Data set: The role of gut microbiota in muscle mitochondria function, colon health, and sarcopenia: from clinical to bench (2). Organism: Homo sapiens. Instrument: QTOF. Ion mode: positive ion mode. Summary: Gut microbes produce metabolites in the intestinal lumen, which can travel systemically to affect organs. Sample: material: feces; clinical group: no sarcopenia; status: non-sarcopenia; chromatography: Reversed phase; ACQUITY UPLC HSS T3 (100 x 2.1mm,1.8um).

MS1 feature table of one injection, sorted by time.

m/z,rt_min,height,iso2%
740.440,5.59,4.4e2,-
930.805,5.59,4.4e2,-
932.296,5.59,3.5e2,-
937.822,5.60,1.5e3,-
753.664,5.60,1.5e3,-
937.571,5.60,1.5e3,-
753.864,5.60,1.5e3,-
754.857,5.60,1.2e3,-
754.064,5.60,1.1e3,-
752.672,5.60,1.1e3,-
754.657,5.60,1.0e3,-
763.661,5.60,1.0e3,-
761.678,5.60,1.0e3,-
947.337,5.60,9.6e2,-
938.810,5.60,8.9e2,-
753.466,5.60,8.7e2,-
754.458,5.60,8.4e2,-
761.478,5.60,8.0e2,-
755.057,5.60,7.2e2,-
753.074,5.60,6.4e2,-
763.862,5.60,6.3e2,-
749.448,5.60,6.1e2,-
755.647,5.60,5.6e2,-
943.053,5.60,5.4e2,-
753.275,5.60,5.2e2,-
758.051,5.60,5.1e2,-
631.226,5.60,4.9e2,-
752.473,5.60,4.9e2,-
746.843,5.60,4.6e2,-
764.063,5.60,4.6e2,-
941.812,5.60,4.4e2,-
631.060,5.60,4.3e2,-
755.258,5.60,4.2e2,-
623.889,5.60,3.8e2,-
952.568,5.60,3.3e2,-
952.820,5.60,3.2e2,-
762.670,5.61,1.5e3,-
948.577,5.61,1.5e3,-
762.470,5.61,1.4e3,-
948.828,5.61,1.4e3,-
